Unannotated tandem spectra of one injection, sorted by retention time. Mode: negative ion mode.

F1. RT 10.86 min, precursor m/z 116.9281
100.9258 35
116.9283 100

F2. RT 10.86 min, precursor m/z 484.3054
189.0199 100

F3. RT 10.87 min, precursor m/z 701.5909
173.0648 2
312.2902 12
496.2842 2
641.5729 100
642.5746 67
643.5746 14

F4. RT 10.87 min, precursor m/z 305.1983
219.0880 100
289.1654 47
290.1656 17
305.1985 23

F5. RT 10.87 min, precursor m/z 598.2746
533.3527 100
534.3530 46
535.3484 8
535.3592 12
536.3499 7

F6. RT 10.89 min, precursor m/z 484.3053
312.2934 100

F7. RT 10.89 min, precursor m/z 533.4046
219.0861 1
387.2765 2
473.3850 100
474.3865 33
474.8550 1
475.3843 8

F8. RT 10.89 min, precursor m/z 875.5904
126.9043 28
232.9257 8
875.5876 100

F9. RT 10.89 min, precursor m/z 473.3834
126.1186 5
158.0788 6
219.0885 11
387.2732 7
473.3843 100

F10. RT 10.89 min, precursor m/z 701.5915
312.2903 9
313.2855 2
313.2960 3
462.3558 1
641.5289 2
641.5726 100
642.5751 43
643.5814 9
644.5695 1

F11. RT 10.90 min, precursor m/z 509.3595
363.1862 100
423.1491 71
433.2637 96

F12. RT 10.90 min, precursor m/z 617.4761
116.9251 10
363.1860 63
364.1862 21
365.1859 9
531.3737 100
532.3724 19
533.3707 10
601.4507 67
602.4528 28
603.4519 13
617.4779 39

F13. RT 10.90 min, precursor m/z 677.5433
126.9057 65
617.4811 100
618.4868 82

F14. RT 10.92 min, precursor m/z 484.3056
484.2729 100

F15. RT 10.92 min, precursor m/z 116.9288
100.9258 31
116.9287 100

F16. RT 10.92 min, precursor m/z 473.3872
219.0900 11
329.2827 4
387.2728 5
457.3567 12
473.3861 100

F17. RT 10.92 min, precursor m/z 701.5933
116.9288 2
227.2055 1
312.2909 6
371.2876 1
473.3795 1
597.5466 1
641.5737 100
642.5754 44
643.5785 11
643.6315 2

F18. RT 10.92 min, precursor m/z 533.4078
219.0870 2
473.3859 100
474.3877 34
475.3857 9

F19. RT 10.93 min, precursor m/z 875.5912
116.9278 13
126.9056 27
875.5910 100

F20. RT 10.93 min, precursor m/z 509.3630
126.9057 100
433.2643 86

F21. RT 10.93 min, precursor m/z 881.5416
126.9056 4
222.8537 3
234.8996 2
253.0899 2
301.2174 100
302.2210 22
472.0569 2
537.3066 11
538.3046 4
563.8762 2
822.5330 2
853.7729 2
881.5394 2

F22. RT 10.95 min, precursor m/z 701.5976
312.2920 6
313.2952 3
384.0467 1
456.2726 2
641.5722 100
642.5748 51
643.5778 11
679.4426 1

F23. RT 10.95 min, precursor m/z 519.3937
473.3839 100
474.3857 30
475.2795 10
475.3888 15

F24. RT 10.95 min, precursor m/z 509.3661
364.1860 100

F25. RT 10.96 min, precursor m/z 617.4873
116.9270 8
143.0712 6
363.1850 100
364.1863 21
365.1833 8
531.3745 94
532.3773 38
601.4510 92
602.4510 36
603.4507 23
617.4818 35

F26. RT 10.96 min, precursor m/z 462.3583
112.0401 100
166.0508 73
184.0635 44
462.3560 75

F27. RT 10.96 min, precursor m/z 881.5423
126.9062 3
253.0930 4
283.2035 3
301.2169 100
302.2191 15
537.3040 16
538.3076 2
821.5187 4

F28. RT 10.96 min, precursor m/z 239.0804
126.9012 21
154.0635 21
221.0674 100
222.0666 42

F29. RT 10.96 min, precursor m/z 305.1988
219.0884 100
220.0894 30
289.1673 67
290.1660 16
305.1960 27

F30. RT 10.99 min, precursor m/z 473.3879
219.0873 8
311.2894 8
387.2755 10
429.3144 3
457.3559 8
458.3571 6
473.3842 100

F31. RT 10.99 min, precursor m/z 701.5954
116.9265 1
312.2906 4
406.4515 2
641.5726 100
642.5754 40
643.5755 14
644.5751 2
656.5538 1

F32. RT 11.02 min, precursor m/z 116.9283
100.9260 28
116.9286 100

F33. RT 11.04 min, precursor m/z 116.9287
100.9260 37
116.9285 100

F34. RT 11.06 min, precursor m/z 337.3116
337.3109 100

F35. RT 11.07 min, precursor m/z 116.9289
100.9264 44
116.9284 100

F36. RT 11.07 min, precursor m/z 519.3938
218.0882 11
219.0869 10
329.2864 7
473.3850 100
474.3871 41
475.3898 7

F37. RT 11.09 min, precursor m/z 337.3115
235.1183 2
337.3120 100

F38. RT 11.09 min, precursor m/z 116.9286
100.9262 38
114.5330 2
116.9287 100

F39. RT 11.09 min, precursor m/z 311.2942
274.8764 11
311.2953 100

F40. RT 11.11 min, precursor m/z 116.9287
100.9257 43
116.9286 100

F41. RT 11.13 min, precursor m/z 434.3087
139.0219 14
312.2892 30
337.3124 100
338.3175 23

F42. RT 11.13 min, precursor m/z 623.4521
116.9294 19
146.0721 15
171.1337 20
171.1404 27
189.0504 16
189.0600 16
237.1521 20
238.1519 28
319.1916 25
363.1839 29
364.1903 18
367.2863 37
449.3309 20
493.3153 41
623.4489 100

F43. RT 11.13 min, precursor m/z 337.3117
337.3113 100

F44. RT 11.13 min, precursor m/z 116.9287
100.9254 35
116.9286 100

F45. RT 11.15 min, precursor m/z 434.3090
139.0217 51
312.2907 100
312.3137 29
337.3098 80
337.3163 100

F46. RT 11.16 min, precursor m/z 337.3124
237.2344 3
337.3108 100

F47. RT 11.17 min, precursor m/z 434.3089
139.0209 26
264.2721 13
312.2917 100
337.3122 99
338.3205 29
414.2426 14

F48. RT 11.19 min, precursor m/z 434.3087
126.9063 25
139.0201 42
312.2936 100
313.2922 44
337.3103 47
337.3144 57
338.3138 25

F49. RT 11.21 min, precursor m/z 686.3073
324.2545 13
641.5714 100
642.5741 23

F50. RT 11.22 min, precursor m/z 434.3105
139.0243 22
312.2937 100
337.3143 67

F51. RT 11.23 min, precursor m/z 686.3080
132.9230 12
641.5717 100
642.5740 34

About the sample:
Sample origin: Asparagopsis taxiformis
Mass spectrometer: Bruker timsTOF
Material: gametophyte thalli
This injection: chromatography: Reversed phase; Phenomenex Kinetex C18 (50 x 2.1mm,1.7um); sample source: sample; fractiontype: no
Dataset: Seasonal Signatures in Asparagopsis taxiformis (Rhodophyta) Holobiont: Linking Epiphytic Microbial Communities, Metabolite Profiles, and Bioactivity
